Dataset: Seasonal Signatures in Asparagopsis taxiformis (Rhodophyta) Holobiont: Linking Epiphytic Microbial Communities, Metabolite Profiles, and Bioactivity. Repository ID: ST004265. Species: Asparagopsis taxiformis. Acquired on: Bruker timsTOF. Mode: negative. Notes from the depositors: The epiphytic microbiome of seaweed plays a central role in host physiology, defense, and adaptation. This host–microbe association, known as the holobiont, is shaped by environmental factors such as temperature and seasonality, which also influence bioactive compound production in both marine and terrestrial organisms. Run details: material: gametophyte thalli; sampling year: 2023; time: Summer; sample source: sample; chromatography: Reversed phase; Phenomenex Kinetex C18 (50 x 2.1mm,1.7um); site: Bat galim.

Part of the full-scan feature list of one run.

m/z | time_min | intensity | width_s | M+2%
975.3853 | 11.66 | 1.2e3 | 10 | -
254.9276 | 11.68 | 1.2e3 | 5 | -
298.8795 | 11.70 | 2.1e3 | 6 | -
158.9386 | 11.70 | 2.0e3 | 13 | -
184.8641 | 11.70 | 2.0e3 | 14 | -
239.9118 | 11.72 | 2.5e3 | 13 | -
314.8942 | 11.72 | 2.4e3 | 15 | -
374.8612 | 11.72 | 2.2e3 | 9 | -
134.8949 | 11.72 | 1.8e3 | 21 | -
973.3857 | 11.73 | 1.8e3 | 20 | -
525.2118 | 11.73 | 1.7e3 | 6 | -
156.9550 | 11.78 | 1.6e3 | 8 | -
841.4813 | 11.78 | 1.2e3 | 6 | -
134.9733 | 11.82 | 2.2e3 | 72 | -
119.9470 | 11.84 | 1.3e3 | 6 | -
288.8886 | 11.85 | 1.8e3 | 19 | -
804.5006 | 11.85 | 1.4e3 | 13 | -
248.8958 | 11.87 | 1.8e3 | 16 | -
180.9263 | 11.89 | 1.9e3 | 20 | -
120.9487 | 11.89 | 1.9e3 | 19 | -
680.6201 | 11.89 | 1.8e3 | 17 | -
116.9726 | 11.93 | 2.4e3 | 24 | -
354.8598 | 11.95 | 1.9e3 | 15 | -
498.8205 | 11.95 | 1.4e3 | 15 | -
458.8285 | 11.97 | 2.5e3 | 54 | -
368.8851 | 12.03 | 2.3e3 | 51 | -
652.7906 | 12.03 | 1.9e3 | 26 | -
608.7936 | 12.03 | 1.2e3 | 7 | -
580.8131 | 12.06 | 2.3e3 | 44 | -
145.9709 | 12.06 | 1.6e3 | 21 | -
166.9576 | 12.08 | 2.4e3 | 52 | -
401.3712 | 12.08 | 2.3e3 | 25 | -
160.9498 | 12.08 | 2.2e3 | 44 | -
381.8728 | 12.08 | 2.1e3 | 49 | -
474.8482 | 12.08 | 1.8e3 | 41 | -
646.7868 | 12.08 | 1.7e3 | 36 | -
715.7557 | 12.08 | 1.3e3 | 22 | -
840.6996 | 12.10 | 2.5e3 | 30 | -
726.7495 | 12.10 | 2.5e3 | 21 | -
732.7545 | 12.10 | 1.8e3 | 20 | -
534.8172 | 12.10 | 1.6e3 | 42 | -
799.7287 | 12.10 | 1.4e3 | 13 | -
740.7405 | 12.10 | 1.3e3 | 13 | -
540.8208 | 12.12 | 2.5e3 | 45 | -
428.8545 | 12.12 | 2.0e3 | 32 | -
482.8718 | 12.12 | 1.9e3 | 38 | -
253.0935 | 12.12 | 1.7e3 | 38 | -
593.8072 | 12.12 | 1.5e3 | 14 | -
735.7542 | 12.12 | 1.4e3 | 15 | -
785.7360 | 12.12 | 1.4e3 | 11 | -
774.7350 | 12.12 | 1.2e3 | 8 | -
679.7717 | 12.14 | 2.1e3 | 24 | -
246.9430 | 12.14 | 1.8e3 | 48 | -
609.7906 | 12.14 | 1.7e3 | 32 | -
348.3891 | 12.14 | 1.4e3 | 13 | -
852.7175 | 12.14 | 1.4e3 | 13 | -
458.9104 | 12.14 | 1.3e3 | 7 | -
567.8032 | 12.16 | 2.3e3 | 25 | -
779.7323 | 12.16 | 2.0e3 | 17 | -
668.7699 | 12.16 | 1.6e3 | 26 | -
373.8857 | 12.18 | 2.5e3 | 39 | -
626.7896 | 12.18 | 1.8e3 | 28 | -
768.7360 | 12.18 | 1.7e3 | 12 | -
376.8902 | 12.18 | 1.5e3 | 8 | -
368.3849 | 12.18 | 1.5e3 | 21 | -
520.8252 | 12.18 | 1.5e3 | 26 | -
707.7677 | 12.18 | 1.4e3 | 10 | -
601.8000 | 12.18 | 1.2e3 | 17 | -
204.9710 | 12.19 | 2.3e3 | 127 | -
746.7473 | 12.19 | 2.2e3 | 24 | -
425.8483 | 12.19 | 2.1e3 | 51 | -
629.7879 | 12.19 | 1.8e3 | 29 | -
791.7419 | 12.19 | 1.7e3 | 11 | -
573.8084 | 12.19 | 1.6e3 | 24 | -
758.7531 | 12.19 | 1.6e3 | 23 | -
734.7367 | 12.21 | 1.8e3 | 25 | -
694.7627 | 12.21 | 1.8e3 | 22 | -
637.7779 | 12.21 | 1.6e3 | 24 | -
576.8060 | 12.23 | 1.9e3 | 34 | -
690.7605 | 12.23 | 1.7e3 | 22 | -
682.7712 | 12.23 | 1.6e3 | 25 | -
526.8304 | 12.23 | 1.6e3 | 14 | -
654.7865 | 12.23 | 1.6e3 | 17 | -
588.7966 | 12.23 | 1.5e3 | 26 | -
303.9093 | 12.23 | 1.5e3 | 13 | -
402.8713 | 12.23 | 1.5e3 | 22 | -
666.2826 | 12.23 | 1.1e3 | 7 | -
662.7713 | 12.25 | 2.1e3 | 31 | -
328.8876 | 12.25 | 1.8e3 | 15 | -
331.8948 | 12.25 | 1.8e3 | 18 | -
314.9012 | 12.25 | 1.6e3 | 9 | -
364.8760 | 12.28 | 2.5e3 | 67 | -
116.9600 | 12.28 | 1.7e3 | 25 | -
351.8913 | 12.28 | 1.6e3 | 29 | -
478.8313 | 12.28 | 1.5e3 | 35 | -
743.7436 | 12.28 | 1.3e3 | 6 | -
556.8017 | 12.30 | 1.9e3 | 49 | -
244.8755 | 12.30 | 1.5e3 | 28 | -
450.8403 | 12.31 | 2.1e3 | 50 | -
178.9630 | 12.31 | 1.7e3 | 36 | -
441.8647 | 12.31 | 1.3e3 | 13 | -
470.8410 | 12.33 | 2.2e3 | 49 | -
523.8224 | 12.33 | 2.0e3 | 29 | -
564.7935 | 12.37 | 1.8e3 | 45 | -
670.7585 | 12.37 | 1.6e3 | 36 | -
584.7939 | 12.37 | 1.4e3 | 17 | -
449.8454 | 12.38 | 1.5e3 | 14 | -
195.9063 | 12.40 | 2.1e3 | 87 | -
402.8675 | 12.40 | 1.8e3 | 9 | -
596.7860 | 12.42 | 1.6e3 | 33 | -
396.8623 | 12.42 | 1.5e3 | 22 | -
184.9683 | 12.42 | 1.4e3 | 25 | -
436.8428 | 12.43 | 2.2e3 | 59 | -
397.8610 | 12.45 | 2.1e3 | 38 | -
503.8246 | 12.45 | 1.6e3 | 21 | -
446.8391 | 12.45 | 1.3e3 | 15 | -
344.8786 | 12.49 | 2.1e3 | 43 | -
372.8657 | 12.49 | 1.7e3 | 34 | -
370.8733 | 12.50 | 2.1e3 | 52 | -
291.8962 | 12.52 | 2.3e3 | 45 | -
393.8578 | 12.52 | 1.2e3 | 12 | -
476.8372 | 12.52 | 1.2e3 | 22 | -
606.7803 | 12.54 | 1.1e3 | 15 | -
311.8936 | 12.57 | 1.7e3 | 34 | -
330.8799 | 12.57 | 1.5e3 | 31 | -
528.8051 | 12.59 | 1.3e3 | 17 | -
426.8423 | 12.61 | 1.2e3 | 7 | -
176.8956 | 12.62 | 1.4e3 | 43 | -
154.9477 | 12.64 | 1.9e3 | 76 | -
142.9964 | 12.74 | 1.9e3 | 101 | -
272.8838 | 12.76 | 2.1e3 | 59 | -
224.9164 | 12.76 | 1.8e3 | 63 | -
264.9087 | 12.79 | 2.2e3 | 80 | -
255.2334 | 12.85 | 1.4e3 | 46 | -
397.8601 | 12.93 | 1.2e3 | 12 | -
344.8785 | 12.95 | 1.3e3 | 10 | -
352.8640 | 12.98 | 1.2e3 | 9 | -
330.8798 | 13.07 | 1.3e3 | 15 | -
718.3153 | 13.12 | 1.1e3 | 15 | -
308.8849 | 13.14 | 1.2e3 | 7 | -
201.0258 | 13.33 | 1.8e3 | 43 | -
246.9306 | 13.33 | 1.7e3 | 73 | -
436.8414 | 13.34 | 1.3e3 | 10 | -
410.8255 | 13.46 | 1.4e3 | 13 | -
414.8496 | 13.48 | 1.8e3 | 17 | -
361.8680 | 13.48 | 1.7e3 | 22 | -
264.9263 | 13.48 | 1.3e3 | 24 | -
425.8456 | 13.51 | 1.4e3 | 15 | -
195.9062 | 13.51 | 1.1e3 | 5 | -
450.8414 | 13.53 | 1.6e3 | 15 | -
417.8575 | 13.55 | 2.4e3 | 23 | -
370.8733 | 13.55 | 2.0e3 | 11 | -
308.8852 | 13.55 | 1.6e3 | 22 | -
520.8137 | 13.55 | 1.4e3 | 6 | -
347.8871 | 13.57 | 2.1e3 | 32 | -
556.8029 | 13.57 | 1.2e3 | 9 | -
381.8691 | 13.57 | 1.2e3 | 12 | -
397.8606 | 13.58 | 2.0e3 | 33 | -
156.9434 | 13.58 | 2.0e3 | 71 | -
311.8927 | 13.58 | 2.0e3 | 39 | -
470.8383 | 13.58 | 1.7e3 | 8 | -
262.9078 | 13.58 | 1.5e3 | 51 | -
291.8964 | 13.60 | 2.5e3 | 40 | -
450.8216 | 13.60 | 1.5e3 | 32 | -
467.8315 | 13.60 | 1.3e3 | 8 | -
500.8158 | 13.62 | 2.5e3 | 47 | -
310.9358 | 13.62 | 2.0e3 | 42 | -
372.8632 | 13.62 | 1.9e3 | 9 | -
606.7802 | 13.62 | 1.4e3 | 8 | -
546.8251 | 13.62 | 1.2e3 | 9 | -
367.8831 | 13.63 | 1.8e3 | 27 | -
344.8784 | 13.65 | 2.5e3 | 35 | -
456.8351 | 13.67 | 2.4e3 | 43 | -
376.9071 | 13.67 | 2.0e3 | 40 | -
246.9426 | 13.67 | 1.6e3 | 21 | -
416.9000 | 13.67 | 1.5e3 | 23 | -
407.0168 | 13.73 | 2.1e3 | 7 | -
512.9814 | 13.73 | 2.1e3 | 6 | -
343.0631 | 13.73 | 1.6e3 | 6 | -
309.1715 | 13.75 | 2.2e3 | 5 | -
166.9577 | 13.79 | 2.4e3 | 47 | -
306.8979 | 13.79 | 1.8e3 | 50 | -
410.8257 | 13.79 | 1.3e3 | 13 | -
540.8137 | 13.79 | 1.1e3 | 10 | -
612.7977 | 13.84 | 1.9e3 | 30 | -
352.8637 | 13.86 | 2.2e3 | 53 | -
118.9518 | 13.86 | 2.1e3 | 23 | -
114.9342 | 13.86 | 1.5e3 | 21 | -
244.8752 | 13.89 | 1.8e3 | 30 | -
458.8293 | 13.89 | 1.4e3 | 29 | -
184.9684 | 13.93 | 1.4e3 | 29 | -
265.1482 | 13.95 | 2.5e3 | 5 | -
206.1550 | 13.98 | 2.4e3 | 4 | -
392.8557 | 13.98 | 1.4e3 | 25 | -
118.9520 | 14.02 | 1.6e3 | 12 | -
286.8914 | 14.05 | 2.1e3 | 47 | -
271.2279 | 14.09 | 1.8e3 | 4 | -
339.2012 | 14.14 | 2.4e3 | 4 | -
180.9266 | 14.14 | 1.4e3 | 28 | -
114.9343 | 14.14 | 1.4e3 | 36 | -
